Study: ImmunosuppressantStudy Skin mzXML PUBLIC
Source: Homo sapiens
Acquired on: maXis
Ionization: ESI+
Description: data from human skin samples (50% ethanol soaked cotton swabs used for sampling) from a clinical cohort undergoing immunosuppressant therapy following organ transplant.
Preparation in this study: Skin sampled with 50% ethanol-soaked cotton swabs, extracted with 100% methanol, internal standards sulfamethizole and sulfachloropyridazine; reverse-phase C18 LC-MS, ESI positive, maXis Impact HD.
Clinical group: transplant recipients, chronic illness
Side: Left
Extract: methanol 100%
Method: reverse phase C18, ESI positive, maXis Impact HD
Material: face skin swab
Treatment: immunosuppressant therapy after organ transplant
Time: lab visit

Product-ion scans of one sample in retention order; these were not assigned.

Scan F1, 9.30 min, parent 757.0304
[115.111,3%]; [117.091,2%]; [173.154,7%]; [214.154,2%]; [231.195,3%]; [283.263,2%]; [369.259,1%]; [371.242,2%]; [429.284,2%]; [757.030,100%]

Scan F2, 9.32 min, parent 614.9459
[89.060,4%]; [95.089,3%]; [171.138,100%]; [172.142,16%]; [177.112,6%]; [289.163,3%]; [319.189,10%]; [329.209,15%]; [330.214,6%]; [333.195,6%]

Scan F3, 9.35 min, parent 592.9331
[171.138,100%]; [172.143,13%]; [173.143,3%]; [289.160,4%]; [377.213,4%]

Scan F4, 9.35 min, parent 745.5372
[115.114,32%]; [117.092,36%]; [173.154,44%]; [309.279,100%]; [310.282,58%]; [485.287,20%]; [486.293,20%]; [742.531,24%]; [743.542,59%]; [745.528,54%]

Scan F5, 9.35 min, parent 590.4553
[89.058,5%]; [127.113,5%]; [171.138,100%]; [172.142,14%]; [291.192,4%]; [303.191,4%]; [421.241,6%]; [587.547,4%]; [588.476,4%]; [588.535,5%]

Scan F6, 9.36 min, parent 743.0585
[117.090,31%]; [173.154,82%]; [175.132,34%]; [309.279,100%]; [401.235,25%]; [429.265,22%]; [457.257,27%]; [485.288,50%]; [486.287,22%]; [741.535,36%]

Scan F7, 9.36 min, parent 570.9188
[89.059,4%]; [141.132,4%]; [171.139,100%]; [172.141,15%]; [199.095,5%]; [215.166,4%]; [259.130,5%]; [289.176,10%]; [333.185,5%]; [463.247,5%]

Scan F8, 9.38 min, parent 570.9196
[109.104,6%]; [113.132,5%]; [169.124,4%]; [171.138,100%]; [172.143,16%]; [193.122,4%]; [259.127,9%]; [289.177,18%]; [377.204,4%]; [421.245,5%]

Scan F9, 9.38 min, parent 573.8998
[133.082,12%]; [171.138,100%]; [172.144,37%]; [227.202,17%]; [261.145,14%]; [289.177,31%]; [291.195,37%]; [319.219,15%]; [571.510,12%]; [573.898,98%]

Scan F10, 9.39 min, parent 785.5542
[117.090,10%]; [133.083,6%]; [173.155,10%]; [231.194,7%]; [255.231,9%]; [283.266,9%]; [501.282,20%]; [502.286,6%]; [783.537,16%]; [785.550,100%]

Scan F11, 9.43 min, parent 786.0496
[115.111,3%]; [173.155,12%]; [231.194,4%]; [369.260,3%]; [387.273,4%]; [501.282,6%]; [502.288,4%]; [783.541,3%]; [784.541,4%]; [786.051,100%]

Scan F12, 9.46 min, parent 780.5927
[115.111,28%]; [117.092,22%]; [173.153,100%]; [175.133,17%]; [199.170,30%]; [231.196,33%]; [233.175,20%]; [369.261,11%]; [371.240,12%]; [429.282,14%]

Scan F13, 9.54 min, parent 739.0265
[133.087,6%]; [155.144,4%]; [199.170,100%]; [200.174,10%]; [283.264,13%]; [284.267,4%]; [289.162,4%]; [311.295,4%]; [333.188,6%]; [377.217,5%]

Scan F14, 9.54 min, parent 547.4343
[117.069,6%]; [263.162,100%]; [264.166,9%]; [265.141,5%]; [355.286,8%]; [377.262,6%]; [544.398,5%]; [545.354,5%]; [545.414,5%]; [547.432,15%]

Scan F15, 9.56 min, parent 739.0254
[89.059,8%]; [177.112,9%]; [199.170,100%]; [200.172,23%]; [255.234,5%]; [283.261,12%]; [311.293,6%]; [333.189,6%]; [377.211,6%]; [401.227,8%]

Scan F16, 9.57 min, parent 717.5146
[133.086,5%]; [199.170,100%]; [200.174,15%]; [255.230,7%]; [283.262,18%]; [284.266,4%]; [333.189,7%]; [714.530,8%]; [715.522,7%]; [717.519,16%]

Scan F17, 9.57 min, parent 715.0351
[133.087,6%]; [199.169,100%]; [200.173,13%]; [283.265,18%]; [311.294,5%]; [333.189,6%]; [377.217,5%]; [401.228,5%]; [403.243,4%]; [713.532,8%]

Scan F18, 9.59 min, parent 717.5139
[177.112,5%]; [199.170,100%]; [200.173,18%]; [283.263,18%]; [284.269,10%]; [311.292,5%]; [333.187,5%]; [377.221,5%]; [715.536,11%]; [717.516,15%]

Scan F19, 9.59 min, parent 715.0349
[199.170,100%]; [200.174,21%]; [283.264,39%]; [284.268,11%]; [333.193,7%]; [377.215,9%]; [403.241,8%]; [429.266,13%]; [431.277,11%]; [713.530,12%]

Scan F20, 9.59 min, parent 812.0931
[115.112,36%]; [117.092,19%]; [171.138,26%]; [173.155,100%]; [199.171,43%]; [231.195,57%]; [233.177,23%]; [371.239,19%]; [501.279,20%]; [809.582,22%]

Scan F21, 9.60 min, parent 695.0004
[133.088,6%]; [199.170,100%]; [200.172,13%]; [255.234,7%]; [283.261,12%]; [289.165,4%]; [309.280,7%]; [333.190,6%]; [377.211,6%]; [385.230,6%]

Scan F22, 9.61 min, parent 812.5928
[115.112,43%]; [117.091,21%]; [171.139,100%]; [172.143,18%]; [173.154,100%]; [174.157,13%]; [185.135,15%]; [231.196,24%]; [233.174,15%]; [810.668,15%]

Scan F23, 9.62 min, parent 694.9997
[133.086,7%]; [199.170,100%]; [200.173,16%]; [283.263,13%]; [309.282,13%]; [310.286,9%]; [311.294,5%]; [333.187,11%]; [385.235,8%]; [415.276,5%]

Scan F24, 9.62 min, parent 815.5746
[115.111,7%]; [117.092,6%]; [171.140,6%]; [173.154,15%]; [174.156,5%]; [231.193,5%]; [371.241,6%]; [429.281,8%]; [813.596,18%]; [815.575,100%]

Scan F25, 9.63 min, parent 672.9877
[199.170,100%]; [200.173,15%]; [283.261,6%]; [333.178,5%]; [345.242,5%]; [377.215,4%]; [385.241,5%]; [389.231,5%]; [669.501,3%]; [670.510,3%]

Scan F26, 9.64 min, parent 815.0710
[115.112,6%]; [117.090,2%]; [173.154,18%]; [174.157,3%]; [185.134,4%]; [231.196,4%]; [311.220,2%]; [369.263,2%]; [812.575,3%]; [815.072,100%]

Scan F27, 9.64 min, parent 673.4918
[133.087,5%]; [199.170,100%]; [200.174,13%]; [283.265,12%]; [333.185,9%]; [361.233,8%]; [377.214,5%]; [389.231,8%]; [671.517,4%]; [673.499,36%]

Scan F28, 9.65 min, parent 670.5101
[177.114,5%]; [199.170,100%]; [200.173,8%]; [284.268,7%]; [383.218,7%]; [385.242,7%]; [387.232,8%]; [389.231,6%]; [667.455,8%]; [667.794,7%]

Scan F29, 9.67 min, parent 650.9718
[89.058,5%]; [133.087,5%]; [197.152,7%]; [199.170,100%]; [200.174,12%]; [283.269,5%]; [421.241,10%]; [647.442,6%]; [647.480,7%]; [648.496,5%]

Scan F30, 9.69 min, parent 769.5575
[171.139,51%]; [172.139,13%]; [485.288,95%]; [486.294,35%]; [487.308,21%]; [513.327,16%]; [767.542,27%]; [767.606,12%]; [768.021,15%]; [769.562,100%]

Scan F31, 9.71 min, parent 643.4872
[301.144,17%]; [301.181,11%]; [303.152,18%]; [317.173,100%]; [318.175,17%]; [333.203,12%]; [357.201,22%]; [361.229,11%]; [641.526,13%]; [643.486,29%]

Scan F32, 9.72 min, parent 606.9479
[95.088,6%]; [133.083,5%]; [177.123,5%]; [193.083,6%]; [199.170,100%]; [200.173,29%]; [289.166,6%]; [604.425,8%]; [605.379,6%]; [605.421,6%]

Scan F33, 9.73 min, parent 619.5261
[183.103,11%]; [290.931,14%]; [331.956,10%]; [333.204,19%]; [393.974,10%]; [415.975,11%]; [475.992,22%]; [540.002,32%]; [617.478,37%]; [619.523,100%]

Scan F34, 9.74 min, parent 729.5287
[177.123,13%]; [297.277,13%]; [309.277,30%]; [310.286,14%]; [401.232,13%]; [417.226,35%]; [445.298,11%]; [471.315,12%]; [726.574,13%]; [727.565,100%]

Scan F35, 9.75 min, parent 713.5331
[281.249,10%]; [309.279,15%]; [401.230,100%]; [402.234,27%]; [403.243,16%]; [429.257,12%]; [431.278,16%]; [587.464,12%]; [711.516,19%]; [713.535,49%]

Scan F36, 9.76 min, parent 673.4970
[283.263,40%]; [284.265,26%]; [359.219,20%]; [361.235,32%]; [387.252,100%]; [388.256,18%]; [389.229,62%]; [555.428,17%]; [671.516,34%]; [673.498,83%]

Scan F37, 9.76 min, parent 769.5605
[149.101,12%]; [485.288,100%]; [486.290,34%]; [487.302,14%]; [631.481,11%]; [767.553,12%]; [767.601,16%]; [767.772,22%]; [768.025,14%]; [769.557,79%]

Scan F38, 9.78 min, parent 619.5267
[211.092,18%]; [268.987,7%]; [305.177,7%]; [309.281,10%]; [395.964,8%]; [477.991,19%]; [540.008,20%]; [558.017,12%]; [617.595,7%]; [619.525,100%]

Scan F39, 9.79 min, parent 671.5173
[283.262,100%]; [311.293,32%]; [345.204,17%]; [347.222,15%]; [387.251,45%]; [389.229,32%]; [390.235,16%]; [415.286,17%]; [669.500,17%]; [671.517,52%]

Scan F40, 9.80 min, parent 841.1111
[115.111,42%]; [117.090,67%]; [173.154,100%]; [231.195,55%]; [255.235,42%]; [283.265,32%]; [311.222,34%]; [429.283,44%]; [837.643,49%]; [838.642,73%]

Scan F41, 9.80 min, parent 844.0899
[115.111,5%]; [173.154,16%]; [231.194,6%]; [255.233,9%]; [429.283,5%]; [430.291,5%]; [737.510,5%]; [840.617,5%]; [841.610,14%]; [844.092,100%]

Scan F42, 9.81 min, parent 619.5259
[211.090,7%]; [311.282,6%]; [393.972,8%]; [413.981,6%]; [477.988,16%]; [540.010,9%]; [574.361,9%]; [616.937,11%]; [617.489,8%]; [619.526,100%]

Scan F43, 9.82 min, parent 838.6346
[115.112,23%]; [117.090,71%]; [173.154,100%]; [175.132,43%]; [231.197,20%]; [233.176,33%]; [255.232,48%]; [291.214,27%]; [349.256,23%]; [838.636,66%]

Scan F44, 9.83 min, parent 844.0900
[173.153,18%]; [214.153,5%]; [231.198,5%]; [255.232,8%]; [256.236,4%]; [371.242,5%]; [445.314,5%]; [841.570,6%]; [841.617,6%]; [844.090,100%]

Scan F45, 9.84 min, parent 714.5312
[309.277,5%]; [401.231,100%]; [402.232,34%]; [403.239,8%]; [429.260,6%]; [431.275,5%]; [587.460,18%]; [588.468,6%]; [712.519,5%]; [714.535,42%]

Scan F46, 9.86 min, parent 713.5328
[159.117,7%]; [401.230,100%]; [402.234,24%]; [403.242,8%]; [429.293,11%]; [431.281,8%]; [587.465,16%]; [711.513,14%]; [711.578,10%]; [713.531,56%]

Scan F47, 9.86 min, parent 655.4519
[295.196,9%]; [309.280,7%]; [311.256,9%]; [317.174,77%]; [374.242,7%]; [587.464,57%]; [588.468,21%]; [589.469,9%]; [651.971,11%]; [653.532,100%]

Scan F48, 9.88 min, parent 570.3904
[115.115,14%]; [255.236,14%]; [283.263,16%]; [295.892,14%]; [309.276,15%]; [371.245,20%]; [383.319,34%]; [563.385,17%]; [567.364,19%]; [570.393,100%]

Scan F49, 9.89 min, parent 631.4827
[209.080,50%]; [255.230,9%]; [283.267,9%]; [319.190,32%]; [347.220,100%]; [348.222,17%]; [349.228,9%]; [629.470,23%]; [629.968,9%]; [631.483,33%]
